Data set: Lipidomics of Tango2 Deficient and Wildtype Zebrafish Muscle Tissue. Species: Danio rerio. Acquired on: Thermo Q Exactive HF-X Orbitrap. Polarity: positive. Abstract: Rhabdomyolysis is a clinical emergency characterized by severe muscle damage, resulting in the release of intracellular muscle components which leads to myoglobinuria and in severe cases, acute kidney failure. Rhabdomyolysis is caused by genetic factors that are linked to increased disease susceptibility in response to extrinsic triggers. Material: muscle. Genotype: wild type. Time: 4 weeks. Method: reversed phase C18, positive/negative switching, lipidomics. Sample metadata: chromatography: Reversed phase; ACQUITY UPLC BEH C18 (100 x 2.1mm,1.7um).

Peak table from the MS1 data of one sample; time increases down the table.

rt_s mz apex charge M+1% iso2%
516 1566.053 4.5e6 - - -
517 750.543 4.4e7 1 48 -
517 1719.049 4.2e7 1 96 52
517 858.506 3.3e7 1 54 -
517 608.465 2.3e7 - - -
517 866.568 2.0e7 - - -
517 1602.054 1.1e7 1 107 62
517 874.482 1.1e7 - - -
517 717.525 1.0e7 - - -
517 702.507 8.4e6 - - -
517 1744.059 8.4e6 1 86 62
517 842.530 7.9e6 - - -
517 385.274 7.3e6 - - -
517 1564.042 5.6e6 - - -
517 339.289 4.8e6 - - -
519 834.564 6.1e7 1 58 -
519 1614.051 3.2e7 1 110 -
519 884.537 2.0e7 1 29 -
519 851.638 1.6e7 - - -
519 354.279 1.4e7 1 29 -
519 870.602 1.2e7 - - -
520 842.569 5.4e7 1 47 -
520 1690.088 2.5e7 1 91 54
520 340.357 1.8e7 1 22 -
520 1716.107 8.0e6 - - -
521 1648.034 3.8e7 1 123 67
521 1542.091 2.0e7 - - -
521 1544.075 1.5e7 - - -
521 1667.092 8.4e6 - - -
522 1592.070 5.2e7 1 98 55
522 1658.118 4.8e7 1 114 -
522 818.511 1.2e7 1 48 -
522 786.560 1.2e7 1 39 -
522 1567.085 8.1e6 - - -
522 1734.151 7.2e6 1 136 -
522 678.436 6.8e6 - - -
524 1568.105 2.3e7 - - -
524 573.488 2.2e7 1 51 -
524 1625.038 1.4e7 - - -
524 774.507 8.6e6 1 47 -
524 585.451 5.3e6 - - -
524 834.508 4.8e6 - - -
524 633.488 4.3e6 - - -
525 1684.134 5.4e7 1 107 -
525 1760.168 8.4e6 1 72 -
525 902.565 7.0e6 1 51 -
525 1574.020 6.4e6 1 127 84
525 1599.029 5.0e6 - - -
526 1546.087 6.6e7 1 97 -
526 1676.131 1.8e7 1 111 -
526 1652.130 1.6e7 1 115 66
526 858.528 7.9e6 - - -
526 900.609 5.9e6 - - -
526 1530.087 5.4e6 - - -
526 1669.132 5.0e6 - - -
526 436.794 4.4e6 - - -
526 1671.044 4.3e6 - - -
527 834.564 5.1e7 1 60 -
527 1570.090 4.7e7 1 99 -
527 826.537 3.2e7 1 53 -
527 788.521 2.9e7 - - -
527 864.591 2.6e7 1 63 24
527 1620.104 2.4e7 - - -
527 859.532 2.3e7 1 48 -
527 784.550 2.1e7 1 45 -
527 1566.053 2.0e7 1 93 -
527 677.432 1.7e7 - - -
527 876.556 1.4e7 - - -
527 1682.118 1.0e7 1 114 -
527 842.511 9.1e6 1 57 -
527 712.492 7.9e6 - - -
527 571.473 7.1e6 1 56 -
527 1578.054 5.6e6 1 75 -
527 1580.094 4.7e6 1 116 -
527 1555.077 4.5e6 - - -
529 770.568 4.9e7 1 44 10
529 1596.103 4.9e7 1 105 -
529 776.558 4.0e7 1 54 -
529 716.522 2.4e7 - - -
529 861.584 1.9e7 - - -
529 429.373 1.9e7 - - -
529 880.514 1.5e7 - - -
529 726.543 1.2e7 1 57 -
529 1797.697 7.0e6 1 68 -
529 892.587 4.2e6 - - -
530 846.601 5.5e7 1 52 -
530 690.507 2.0e7 1 39 -
530 1520.075 1.5e7 1 72 -
530 1647.124 1.3e7 - - -
530 531.408 6.0e6 - - -
531 678.507 7.5e7 1 47 9
531 852.552 5.1e7 1 59 -
531 1649.140 1.2e7 - - -
531 1712.160 6.7e6 - - -
531 1626.137 6.4e6 - - -
531 777.525 4.7e6 - - -
531 1703.146 4.1e6 - - -
533 740.522 5.7e7 1 50 -
533 1569.107 2.2e7 - - -
533 868.528 1.8e7 1 42 -
533 1484.631 1.1e7 1 108 57
533 1708.133 9.0e6 - - -
533 800.520 6.9e6 - - -
534 1642.085 2.9e7 1 93 66
534 1678.146 1.9e7 1 95 51
534 1595.122 1.8e7 - - -
534 770.516 1.6e7 1 58 -
534 218.835 1.5e7 - - -
534 736.493 9.7e6 - - -
534 1519.092 8.5e6 - - -
534 595.472 6.6e6 - - -
534 1493.071 6.2e6 1 99 -
534 207.767 5.3e6 - - -
534 1672.128 4.9e6 - - -
535 1505.108 8.6e7 1 96 48
535 1572.102 8.6e7 - - -
536 1496.068 3.2e7 1 104 -
536 1429.077 3.0e7 1 88 49
536 1668.100 2.1e7 1 105 70
536 1481.110 1.1e7 1 97 -
536 1492.049 5.2e6 - - -
536 657.532 5.1e6 - - -
536 385.274 4.3e6 - - -
538 738.507 5.7e7 1 41 -
538 597.488 4.2e7 1 39 -
538 883.534 2.9e7 1 71 -
538 1594.085 1.5e7 - - -
538 1455.093 1.3e7 1 90 38
538 1615.134 1.3e7 1 101 97
538 1690.159 1.2e7 1 127 -
538 1458.054 1.2e7 1 117 -
538 1722.072 1.0e7 - - -
538 1603.129 1.0e7 1 50 -
539 1573.105 8.0e7 - - -
539 1522.086 6.8e7 1 89 -
539 1622.120 6.3e7 1 91 -
539 900.561 1.8e7 1 44 -
539 1591.122 1.5e7 - - -
539 1619.091 1.5e7 - - -
539 1564.109 1.4e7 1 67 -
539 1606.116 1.2e7 - - -
539 1747.080 1.2e7 - - -
539 670.525 1.0e7 1 32 -
539 1530.085 8.5e6 1 118 -
539 729.555 5.9e6 - - -
539 1630.090 5.0e6 - - -
540 762.507 6.2e7 1 50 -
540 909.549 5.0e7 - - -
540 926.575 3.9e7 1 67 32
540 621.488 2.9e7 1 55 -
540 611.468 2.6e7 1 46 -
540 1484.070 2.0e7 1 84 -
540 628.494 1.9e7 1 55 -
540 1576.129 1.7e7 1 39 27
540 1556.104 1.1e7 1 91 -
540 840.591 9.6e6 1 42 -
540 784.566 7.9e6 - - -
540 1697.064 6.2e6 - - -
540 1749.091 6.1e6 - - -
540 593.457 4.8e6 - - -
540 688.529 4.7e6 - - -
541 868.586 2.4e7 1 56 -
541 1698.162 1.8e7 1 117 -
541 1602.136 1.6e7 - - -
541 335.258 1.2e7 - - -
541 1726.177 9.7e6 1 83 -
541 931.531 7.9e6 1 61 -
541 1653.149 6.3e6 - - -
541 333.242 5.6e6 - - -
543 740.559 5.6e7 1 44 -
543 842.569 3.4e7 1 51 -
543 1710.151 3.3e7 1 106 -
543 1672.140 3.1e7 1 97 104
543 714.543 2.7e7 1 45 -
543 816.553 2.7e7 1 55 -
543 896.616 2.2e7 1 62 -
543 1153.722 2.0e7 1 65 -
543 1787.185 1.4e7 1 71 -
543 1135.712 1.1e7 1 58 -
543 846.601 1.1e7 - - -
543 1544.100 1.1e7 1 81 -
543 587.503 1.0e7 - - -
543 798.521 7.5e6 - - -
543 1582.115 6.8e6 - - -
544 611.503 7.4e7 1 48 12
544 1686.148 5.7e7 1 93 56
544 910.557 4.3e7 1 40 11
544 788.560 3.5e7 1 51 -
544 1684.132 2.9e7 1 96 -
544 902.568 1.7e7 1 50 24
544 1760.165 1.6e7 1 123 98
544 871.534 9.2e6 1 58 -
544 888.559 8.6e6 - - -
544 816.591 8.5e6 1 60 -
544 264.269 7.8e6 - - -
544 750.543 6.6e6 - - -
544 520.509 6.5e6 - - -
544 1057.297 4.4e6 - - -
544 337.273 4.3e6 - - -
545 1736.165 4.2e7 1 119 67
545 762.544 3.0e7 1 40 -
545 682.561 1.5e7 - - -
545 725.548 1.4e7 - - -
545 826.537 1.2e7 1 46 -
545 726.548 1.1e7 1 55 -
545 745.548 1.1e7 - - -
545 774.564 8.5e6 1 50 -
545 445.368 7.1e6 - - -
545 430.376 6.3e6 - - -
545 1668.119 5.1e6 - - -
545 384.326 4.3e6 - - -
546 1712.163 6.1e7 1 107 67
546 1194.819 3.6e7 1 84 36
546 1675.155 2.5e7 1 73 50
546 1498.084 1.9e7 1 91 -
546 894.601 1.8e7 1 56 -
546 667.614 1.6e7 1 46 -
546 1472.069 1.2e7 1 77 -
546 798.564 1.2e7 1 66 -
546 685.624 9.5e6 1 54 -
546 752.520 8.0e6 1 52 -
546 701.558 7.9e6 1 54 -
546 824.536 7.5e6 - - -
546 665.655 4.5e6 - - -
546 647.645 4.2e6 - - -
548 1648.135 7.6e7 1 109 68
548 1644.102 3.2e7 1 108 65
548 1460.070 2.1e7 1 97 41
548 1531.056 6.1e6 - - -
548 705.555 5.9e6 - - -
548 1633.142 4.9e6 - - -
549 1580.069 4.7e7 1 83 -
549 1518.055 2.1e7 1 90 -
549 1552.031 1.0e7 1 109 -
549 1699.073 6.5e6 - - -
549 385.274 5.6e6 - - -
550 764.523 4.0e7 1 48 -
550 1486.085 3.6e7 1 81 40
550 898.596 2.8e7 1 68 23
550 1594.086 2.7e7 1 96 -
550 1607.089 1.6e7 - - -
550 1500.001 8.6e6 1 68 -
550 354.279 5.2e6 - - -
550 679.513 4.8e6 - - -
551 1513.104 6.8e7 1 49 19
551 808.514 6.4e7 1 53 26
551 1624.133 6.0e7 1 102 60
551 692.522 5.4e7 1 38 11
551 752.559 4.4e7 1 44 -
551 712.492 2.4e7 1 38 -
551 571.472 1.6e7 1 44 -
551 1557.091 1.3e7 - - -
551 802.576 6.8e6 - - -
551 880.514 6.2e6 - - -
553 796.584 9.4e7 1 50 13
553 834.529 6.0e7 1 48 -
553 1639.155 4.6e7 - - -
553 1520.110 3.5e7 1 94 -
553 1630.144 3.2e7 1 95 55
553 1568.071 2.1e7 - - -
553 1583.124 2.0e7 - - -
553 859.534 1.8e7 1 45 -
553 1665.169 1.5e7 - - -
553 876.559 1.0e7 1 62 -
553 437.801 9.7e6 - - -
553 1609.138 9.3e6 - - -
553 1673.060 9.2e6 - - -
554 723.534 4.9e7 1 57 -
554 1680.161 2.5e7 1 111 46
554 1604.138 1.5e7 1 81 -
554 1532.107 1.3e7 1 91 -
554 652.537 8.3e6 - - -
554 1528.112 7.0e6 - - -
554 786.560 6.9e6 - - -
554 1555.127 6.5e6 - - -
555 1654.146 8.5e7 1 112 65
555 1511.090 4.3e7 - - -
555 885.549 3.0e7 1 57 21
555 902.577 2.5e7 1 57 20
555 802.536 2.0e7 1 46 -
555 1559.121 9.9e6 - - -
555 339.289 6.4e6 - - -
555 1671.120 5.3e6 - - -
555 1581.145 5.0e6 - - -
556 690.564 2.5e7 1 25 -
556 1469.110 1.6e7 1 80 -
556 496.341 6.5e6 - - -
556 1723.082 4.7e6 - - -
556 1771.096 4.5e6 - - -
556 907.529 4.1e6 - - -
557 713.559 5.2e7 1 41 11
557 697.519 4.8e7 1 57 -
557 1596.140 3.3e7 1 115 -
557 1618.085 1.9e7 1 108 -
557 651.535 1.3e7 - - -
557 1493.110 8.2e6 1 108 -
557 218.827 7.4e6 - - -
559 1667.149 5.0e7 1 91 65
559 1688.171 1.6e7 1 93 -
559 1495.112 1.3e7 - - -
559 677.560 1.0e7 - - -
560 673.519 8.8e7 1 52 9
560 822.601 3.4e7 1 40 -
560 1692.160 3.4e7 1 112 47
560 637.483 8.2e6 - - -
560 335.258 5.2e6 - - -
561 692.523 6.6e7 1 41 -
561 844.587 4.6e7 1 71 23
561 752.560 3.6e7 1 51 -
561 1642.154 1.9e7 1 109 -
561 862.594 1.9e7 1 72 -
561 1592.148 1.8e7 1 37 -
561 788.577 1.2e7 1 60 -
561 720.497 1.0e7 - - -
562 1632.162 5.1e7 1 103 51
562 575.504 3.1e7 1 38 -
562 1571.087 2.4e7 - - -
562 1448.069 1.7e7 1 115 -
564 1606.145 5.9e7 1 100 48
564 1487.090 1.8e7 1 55 -
564 750.509 1.3e7 1 62 -
564 609.487 7.5e6 - - -
564 1508.102 6.3e6 1 121 -
565 816.591 7.0e7 1 42 -
565 601.519 6.3e7 1 54 9
565 1474.085 4.2e7 1 85 38
565 1524.104 4.2e7 1 96 -
565 637.519 3.9e7 1 46 14
565 1477.134 2.8e7 1 80 42
565 778.537 2.2e7 - - -
565 746.511 1.2e7 1 57 -
565 861.550 7.6e6 - - -
565 1532.080 7.0e6 1 140 -
565 762.560 4.4e6 - - -
566 1503.145 1.7e7 1 92 41
566 1445.108 1.5e7 1 96 56
566 1471.123 1.2e7 1 108 68
567 1500.102 6.9e7 1 95 46
567 689.559 5.6e7 - - -
567 790.536 2.1e7 1 46 -
567 635.503 1.2e7 1 46 -
567 1489.097 4.2e6 - - -
569 1526.116 6.9e7 1 96 46
569 776.523 2.8e7 1 53 -
569 1572.138 2.4e7 - - -
569 1690.183 2.2e7 1 100 -
569 1496.111 9.3e6 1 105 -
570 740.559 7.2e7 1 57 12
570 840.554 6.5e7 1 61 21
570 1520.069 3.9e7 1 93 -
570 821.588 3.8e7 - - -
570 1546.092 3.2e7 - - -
570 822.529 3.0e7 1 58 -
570 772.583 2.9e7 1 36 -
570 1523.123 2.0e7 - - -
570 1494.052 2.0e7 1 76 -
570 728.560 1.3e7 - - -
570 1668.115 1.0e7 - - -
570 846.597 6.1e6 - - -
570 664.530 5.4e6 - - -
570 1594.155 4.4e6 - - -
571 885.550 6.4e7 1 54 21
571 766.575 5.5e7 1 41 -
571 902.575 4.3e7 1 56 20
571 1623.040 2.5e7 - - -
571 699.535 2.5e7 1 60 -
571 1649.065 2.3e7 1 93 -
571 884.618 2.3e7 1 45 -
571 595.473 1.9e7 - - -
571 1502.021 1.8e7 - - -
571 1534.126 1.3e7 1 102 -
571 1477.011 1.2e7 - - -
571 341.305 1.0e7 - - -
571 1504.028 1.0e7 - - -
571 907.530 7.9e6 - - -
571 743.540 6.9e6 - - -
571 339.289 4.8e6 - - -
572 613.483 5.9e7 1 45 -
572 630.510 3.4e7 1 52 -
572 1682.175 3.2e7 1 100 52
572 335.258 3.0e7 - - -
572 1544.070 2.2e7 1 82 -
572 450.809 1.2e7 - - -
572 572.525 7.8e6 - - -
572 690.544 5.6e6 - - -
572 747.563 5.4e6 - - -
574 1656.163 5.3e7 1 77 51
574 1732.192 4.5e7 1 125 73
574 848.616 3.7e7 1 53 -
574 1570.085 3.2e7 1 94 -
574 1630.176 2.5e7 - - -
574 1694.176 2.5e7 1 119 71
574 862.596 1.8e7 1 69 -
574 1655.184 1.7e7 - - -
574 842.607 1.3e7 1 42 -
574 888.612 1.2e7 1 47 -
574 1692.112 8.8e6 1 90 -
575 772.529 2.6e7 1 58 -
575 876.610 2.3e7 - - -
575 218.835 1.1e7 - - -
